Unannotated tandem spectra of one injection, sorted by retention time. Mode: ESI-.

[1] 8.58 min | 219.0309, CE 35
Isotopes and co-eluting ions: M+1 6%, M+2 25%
| m/z | rel. int. |
|---|---|
| 145.0977 | 100 |
| 173.5425 | 77 |
| 59.0134 | 58 |
| 63.3529 | 46 |
| 79.8666 | 39 |
| 110.9476 | 36 |
| 53.4323 | 36 |
| 105.1823 | 35 |
| 70.5544 | 33 |
| 55.3035 | 33 |
| 69.5661 | 30 |
| 52.7206 | 29 |

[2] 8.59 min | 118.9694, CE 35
| m/z | rel. int. |
|---|---|
| 59.0135 | 100 |

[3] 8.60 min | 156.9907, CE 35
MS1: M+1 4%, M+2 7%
| m/z | rel. int. |
|---|---|
| 59.0135 | 100 |

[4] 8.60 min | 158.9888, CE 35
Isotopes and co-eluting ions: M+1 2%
| m/z | rel. int. |
|---|---|
| 59.0135 | 100 |

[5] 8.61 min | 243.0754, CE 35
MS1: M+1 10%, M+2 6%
| m/z | rel. int. |
|---|---|
| 59.0135 | 100 |
| 145.0978 | 70 |
| 175.0939 | 6 |
| 76.9083 | 5 |

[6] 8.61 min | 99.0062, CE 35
| m/z | rel. int. |
|---|---|
| 60.9928 | 100 |
| 59.0134 | 90 |
| 60.9292 | 25 |
| 79.9561 | 19 |

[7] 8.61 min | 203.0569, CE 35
| m/z | rel. int. |
|---|---|
| 59.0134 | 100 |
| 145.0978 | 71 |
| 143.1075 | 61 |
| 158.9481 | 44 |

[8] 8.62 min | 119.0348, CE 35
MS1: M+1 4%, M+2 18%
| m/z | rel. int. |
|---|---|
| 59.0135 | 100 |

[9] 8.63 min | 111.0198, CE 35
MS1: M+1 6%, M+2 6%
| m/z | rel. int. |
|---|---|
| 111.0198 | 100 |
| 67.0296 | 94 |
| 57.1068 | 86 |
| 69.3985 | 79 |
| 86.0732 | 79 |

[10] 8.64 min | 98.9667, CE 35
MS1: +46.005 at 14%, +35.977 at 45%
| m/z | rel. int. |
|---|---|
| 60.9927 | 100 |
| 59.0135 | 99 |
| 59.0148 | 18 |
| 65.0869 | 14 |

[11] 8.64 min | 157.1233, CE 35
| m/z | rel. int. |
|---|---|
| 59.0135 | 100 |

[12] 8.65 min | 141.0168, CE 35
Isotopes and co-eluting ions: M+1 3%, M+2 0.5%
| m/z | rel. int. |
|---|---|
| 59.0135 | 100 |

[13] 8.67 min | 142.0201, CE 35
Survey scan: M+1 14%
| m/z | rel. int. |
|---|---|
| 59.0135 | 100 |
| 60.0169 | 22 |

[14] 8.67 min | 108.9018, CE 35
| m/z | rel. int. |
|---|---|
| 79.8086 | 100 |
| 91.0885 | 99 |
| 79.5226 | 96 |
| 100.6736 | 95 |
| 82.5527 | 94 |
| 94.2274 | 93 |
| 56.4411 | 91 |
| 88.6411 | 90 |
| 85.3774 | 88 |
| 69.3647 | 84 |
| 103.7883 | 84 |

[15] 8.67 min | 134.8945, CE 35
| m/z | rel. int. |
|---|---|
| 134.8941 | 100 |
| 99.9252 | 73 |
| 59.0134 | 70 |
| 107.0356 | 68 |

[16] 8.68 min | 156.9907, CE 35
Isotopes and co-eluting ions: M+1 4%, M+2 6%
| m/z | rel. int. |
|---|---|
| 59.0135 | 100 |

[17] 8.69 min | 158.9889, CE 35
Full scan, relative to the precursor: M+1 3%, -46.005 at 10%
| m/z | rel. int. |
|---|---|
| 59.0135 | 100 |
| 61.0176 | 6 |

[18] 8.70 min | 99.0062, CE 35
| m/z | rel. int. |
|---|---|
| 60.9928 | 100 |
| 59.0136 | 78 |
| 56.4072 | 20 |
| 84.0427 | 20 |

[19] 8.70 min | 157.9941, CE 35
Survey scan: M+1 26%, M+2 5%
| m/z | rel. int. |
|---|---|
| 59.0135 | 100 |
| 60.0168 | 27 |

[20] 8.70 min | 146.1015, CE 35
| m/z | rel. int. |
|---|---|
| 103.9422 | 100 |
| 107.1475 | 98 |
| 53.0776 | 93 |

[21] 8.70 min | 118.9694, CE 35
| m/z | rel. int. |
|---|---|
| 59.0135 | 100 |

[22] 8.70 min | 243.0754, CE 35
| m/z | rel. int. |
|---|---|
| 59.0135 | 100 |
| 145.0979 | 42 |
| 133.8549 | 7 |
| 67.0836 | 6 |

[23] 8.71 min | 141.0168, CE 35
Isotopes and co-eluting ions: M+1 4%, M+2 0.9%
| m/z | rel. int. |
|---|---|
| 59.0135 | 100 |

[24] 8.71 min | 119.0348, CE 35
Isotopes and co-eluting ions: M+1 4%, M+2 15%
| m/z | rel. int. |
|---|---|
| 59.0135 | 100 |

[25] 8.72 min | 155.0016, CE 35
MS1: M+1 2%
| m/z | rel. int. |
|---|---|
| 59.0135 | 100 |

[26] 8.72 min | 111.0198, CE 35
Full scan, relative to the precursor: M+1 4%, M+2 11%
| m/z | rel. int. |
|---|---|
| 111.0195 | 100 |
| 63.9834 | 52 |
| 98.6285 | 50 |
| 72.3074 | 46 |
| 54.4198 | 46 |
| 69.9196 | 43 |
| 63.7219 | 42 |

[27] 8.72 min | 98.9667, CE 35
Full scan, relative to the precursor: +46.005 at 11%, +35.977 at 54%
| m/z | rel. int. |
|---|---|
| 59.0135 | 100 |
| 60.9926 | 81 |
| 52.8840 | 23 |
| 59.6439 | 21 |
| 81.1707 | 20 |
| 59.2254 | 19 |
| 53.9255 | 19 |
| 56.0984 | 18 |

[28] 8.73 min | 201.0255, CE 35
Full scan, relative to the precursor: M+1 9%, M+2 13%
| m/z | rel. int. |
|---|---|
| 59.0135 | 100 |
| 172.9357 | 17 |
| 127.8418 | 15 |
| 72.9088 | 14 |
| 52.9948 | 14 |

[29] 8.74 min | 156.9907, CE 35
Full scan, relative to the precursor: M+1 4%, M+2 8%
| m/z | rel. int. |
|---|---|
| 59.0135 | 100 |

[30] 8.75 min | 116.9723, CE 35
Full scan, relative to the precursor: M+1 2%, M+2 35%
| m/z | rel. int. |
|---|---|
| 59.0134 | 100 |
| 73.0290 | 82 |
| 99.9253 | 50 |
| 110.5133 | 32 |
| 94.6469 | 31 |
| 68.8103 | 30 |
| 63.1436 | 28 |

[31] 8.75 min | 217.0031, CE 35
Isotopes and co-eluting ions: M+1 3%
| m/z | rel. int. |
|---|---|
| 59.0135 | 100 |
| 174.9919 | 18 |
| 86.9651 | 10 |
| 164.0706 | 8 |

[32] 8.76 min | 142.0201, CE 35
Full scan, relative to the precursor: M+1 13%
| m/z | rel. int. |
|---|---|
| 59.0135 | 100 |
| 60.0169 | 21 |

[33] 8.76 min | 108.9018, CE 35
| m/z | rel. int. |
|---|---|
| 60.9860 | 100 |
| 53.4246 | 95 |
| 50.8004 | 94 |
| 58.2449 | 86 |
| 93.6824 | 85 |

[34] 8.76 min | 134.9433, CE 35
| m/z | rel. int. |
|---|---|
| 59.0134 | 100 |
| 124.9791 | 56 |
| 60.0650 | 54 |
| 58.0252 | 52 |

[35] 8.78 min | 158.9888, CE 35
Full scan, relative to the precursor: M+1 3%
| m/z | rel. int. |
|---|---|
| 59.0135 | 100 |
| 61.0176 | 4 |

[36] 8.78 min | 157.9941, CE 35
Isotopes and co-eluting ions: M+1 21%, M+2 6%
| m/z | rel. int. |
|---|---|
| 59.0135 | 100 |
| 60.0168 | 26 |

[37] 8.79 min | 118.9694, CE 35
| m/z | rel. int. |
|---|---|
| 59.0135 | 100 |

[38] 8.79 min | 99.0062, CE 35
| m/z | rel. int. |
|---|---|
| 59.0135 | 100 |
| 60.9926 | 91 |
| 69.0749 | 22 |
| 51.9397 | 18 |

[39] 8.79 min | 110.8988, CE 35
| m/z | rel. int. |
|---|---|
| 60.5566 | 100 |
| 59.6822 | 86 |
| 57.2822 | 80 |
| 106.7215 | 78 |
| 93.3970 | 78 |
| 76.8852 | 77 |
| 76.3597 | 77 |
| 74.4048 | 75 |
| 65.5687 | 73 |

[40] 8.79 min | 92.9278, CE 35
| m/z | rel. int. |
|---|---|
| 65.0140 | 100 |
| 90.3929 | 49 |
| 59.0134 | 47 |
| 76.5130 | 39 |
| 55.4415 | 37 |
| 78.3615 | 36 |
| 69.4041 | 36 |
| 53.8346 | 35 |
| 65.9179 | 34 |
| 64.3487 | 34 |

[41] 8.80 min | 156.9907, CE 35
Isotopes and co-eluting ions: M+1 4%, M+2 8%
| m/z | rel. int. |
|---|---|
| 59.0135 | 100 |

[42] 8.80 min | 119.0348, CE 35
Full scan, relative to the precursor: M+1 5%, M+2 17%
| m/z | rel. int. |
|---|---|
| 59.0135 | 100 |

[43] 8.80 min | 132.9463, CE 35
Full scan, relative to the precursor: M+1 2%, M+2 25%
| m/z | rel. int. |
|---|---|
| 59.0135 | 100 |
| 115.0030 | 59 |
| 71.0135 | 44 |
| 54.6661 | 23 |
| 66.7692 | 23 |
| 75.4222 | 22 |
| 70.2722 | 21 |
| 56.1406 | 21 |
| 79.6027 | 21 |
| 69.7825 | 20 |
| 61.8208 | 20 |
| 65.8370 | 20 |
| 51.3151 | 19 |

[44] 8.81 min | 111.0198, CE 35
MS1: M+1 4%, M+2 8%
| m/z | rel. int. |
|---|---|
| 111.0194 | 100 |
| 104.9422 | 38 |
| 57.3144 | 37 |
| 59.9430 | 37 |
| 97.6781 | 33 |
| 92.7741 | 32 |
| 63.2757 | 28 |

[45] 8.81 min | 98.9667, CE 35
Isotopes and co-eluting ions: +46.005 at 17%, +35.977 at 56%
| m/z | rel. int. |
|---|---|
| 59.0133 | 100 |
| 60.9926 | 92 |
| 56.2695 | 24 |
| 53.7705 | 24 |
| 79.8117 | 24 |
| 90.3570 | 23 |
| 77.9800 | 23 |
| 52.1264 | 19 |

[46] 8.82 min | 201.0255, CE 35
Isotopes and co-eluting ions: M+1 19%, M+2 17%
| m/z | rel. int. |
|---|---|
| 59.0135 | 100 |
| 149.9994 | 24 |
| 150.0056 | 24 |
| 150.0181 | 16 |
| 176.8380 | 15 |
| 83.0791 | 13 |
| 73.9174 | 13 |

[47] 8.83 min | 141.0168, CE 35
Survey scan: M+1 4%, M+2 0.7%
| m/z | rel. int. |
|---|---|
| 59.0135 | 100 |

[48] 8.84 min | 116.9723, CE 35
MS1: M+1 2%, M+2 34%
| m/z | rel. int. |
|---|---|
| 59.0134 | 100 |
| 73.0290 | 88 |
| 99.9251 | 56 |
| 75.0084 | 45 |
| 104.9131 | 34 |
| 69.9721 | 30 |
| 96.0739 | 29 |

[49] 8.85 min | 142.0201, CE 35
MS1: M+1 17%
| m/z | rel. int. |
|---|---|
| 59.0135 | 100 |
| 60.0168 | 19 |

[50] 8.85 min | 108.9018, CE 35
| m/z | rel. int. |
|---|---|
| 51.3170 | 100 |
| 53.6379 | 99 |
| 60.1830 | 98 |
| 66.0683 | 92 |
| 86.7929 | 91 |
| 57.8835 | 84 |
| 74.7345 | 80 |

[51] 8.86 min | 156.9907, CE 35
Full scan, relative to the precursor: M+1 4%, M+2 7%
| m/z | rel. int. |
|---|---|
| 59.0135 | 100 |

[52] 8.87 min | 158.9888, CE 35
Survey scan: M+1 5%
| m/z | rel. int. |
|---|---|
| 59.0135 | 100 |
| 61.0176 | 5 |

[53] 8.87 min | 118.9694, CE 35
| m/z | rel. int. |
|---|---|
| 59.0135 | 100 |

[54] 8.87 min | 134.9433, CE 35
| m/z | rel. int. |
|---|---|
| 59.0134 | 100 |
| 92.0248 | 59 |
| 134.9436 | 56 |

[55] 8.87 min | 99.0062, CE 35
| m/z | rel. int. |
|---|---|
| 59.0135 | 100 |
| 60.9928 | 98 |
| 57.4083 | 21 |
| 59.7454 | 21 |
| 61.4183 | 21 |

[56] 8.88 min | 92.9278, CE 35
| m/z | rel. int. |
|---|---|
| 65.0140 | 100 |
| 59.0135 | 55 |
| 79.9541 | 36 |

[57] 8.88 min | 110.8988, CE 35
| m/z | rel. int. |
|---|---|
| 69.2344 | 100 |
| 51.7716 | 97 |
| 94.5834 | 96 |
| 52.5305 | 91 |

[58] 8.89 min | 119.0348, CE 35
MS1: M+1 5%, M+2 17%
| m/z | rel. int. |
|---|---|
| 59.0135 | 100 |

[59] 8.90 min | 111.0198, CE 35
| m/z | rel. int. |
|---|---|
| 111.0194 | 100 |
| 98.9282 | 36 |
| 87.0579 | 32 |

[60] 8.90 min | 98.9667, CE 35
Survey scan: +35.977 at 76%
| m/z | rel. int. |
|---|---|
| 59.0135 | 100 |
| 60.9926 | 94 |
| 69.3664 | 22 |
| 66.2691 | 22 |
| 89.7100 | 20 |
| 54.4929 | 20 |
| 62.4140 | 20 |
| 96.3576 | 19 |
| 82.5456 | 18 |

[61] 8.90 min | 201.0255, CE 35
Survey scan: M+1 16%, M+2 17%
| m/z | rel. int. |
|---|---|
| 59.0135 | 100 |
| 140.8931 | 19 |
| 174.9935 | 18 |
| 57.0068 | 17 |
| 77.0672 | 17 |
| 68.9207 | 17 |
| 75.8785 | 15 |

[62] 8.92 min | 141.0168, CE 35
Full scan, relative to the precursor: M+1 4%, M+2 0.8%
| m/z | rel. int. |
|---|---|
| 59.0135 | 100 |

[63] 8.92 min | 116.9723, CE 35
| m/z | rel. int. |
|---|---|
| 59.0134 | 100 |
| 73.0290 | 54 |
| 90.1353 | 29 |
| 87.4992 | 27 |
| 62.8574 | 26 |
| 57.5475 | 25 |
| 80.7049 | 25 |
| 106.7632 | 24 |
| 81.9802 | 23 |

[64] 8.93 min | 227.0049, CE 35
| m/z | rel. int. |
|---|---|
| 59.0135 | 100 |
| 166.9834 | 27 |
| 202.9686 | 5 |

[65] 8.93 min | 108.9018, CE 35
| m/z | rel. int. |
|---|---|
| 69.4004 | 100 |
| 80.0024 | 99 |
| 63.4272 | 98 |
| 106.1364 | 98 |
| 99.5685 | 96 |
| 81.6094 | 92 |
| 72.7057 | 89 |
| 69.2267 | 88 |
| 84.3501 | 86 |
| 88.3752 | 84 |
| 102.0141 | 84 |
| 55.6584 | 83 |
| 81.7111 | 83 |
| 56.8215 | 80 |

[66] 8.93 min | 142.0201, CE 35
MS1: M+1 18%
| m/z | rel. int. |
|---|---|
| 59.0135 | 100 |
| 60.0169 | 18 |

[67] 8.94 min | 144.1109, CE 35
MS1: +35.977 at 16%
| m/z | rel. int. |
|---|---|
| 61.9880 | 100 |
| 133.0922 | 38 |
| 58.0822 | 37 |
| 67.9014 | 36 |
| 116.8445 | 34 |
| 85.9619 | 31 |

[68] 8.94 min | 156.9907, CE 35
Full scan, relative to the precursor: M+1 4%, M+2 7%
| m/z | rel. int. |
|---|---|
| 59.0135 | 100 |

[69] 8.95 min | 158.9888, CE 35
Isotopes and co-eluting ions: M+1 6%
| m/z | rel. int. |
|---|---|
| 59.0135 | 100 |
| 61.0176 | 4 |

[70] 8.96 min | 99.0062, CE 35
| m/z | rel. int. |
|---|---|
| 60.9928 | 100 |
| 59.0134 | 68 |
| 78.8658 | 22 |
| 75.2584 | 21 |
| 53.3692 | 20 |

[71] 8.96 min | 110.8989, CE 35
| m/z | rel. int. |
|---|---|
| 70.0329 | 100 |
| 90.3794 | 94 |
| 61.0472 | 90 |
| 89.2141 | 90 |
| 69.4325 | 89 |
| 63.4035 | 88 |

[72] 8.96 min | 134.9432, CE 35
| m/z | rel. int. |
|---|---|
| 59.0133 | 100 |
| 96.0058 | 65 |
| 57.9755 | 62 |
| 107.0495 | 58 |
| 130.0394 | 55 |

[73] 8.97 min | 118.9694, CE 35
| m/z | rel. int. |
|---|---|
| 59.0135 | 100 |

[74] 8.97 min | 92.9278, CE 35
| m/z | rel. int. |
|---|---|
| 65.0141 | 100 |
| 63.3575 | 93 |
| 65.9847 | 83 |
| 59.0132 | 83 |
| 79.3221 | 78 |
| 66.2822 | 75 |
| 53.7726 | 70 |
| 60.6337 | 69 |

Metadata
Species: Vibrio cholerae
MS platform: Thermo Fusion Orbitrap
Strain: N16961 background
Method: hilic neg
Material: bacterial cells
Sample: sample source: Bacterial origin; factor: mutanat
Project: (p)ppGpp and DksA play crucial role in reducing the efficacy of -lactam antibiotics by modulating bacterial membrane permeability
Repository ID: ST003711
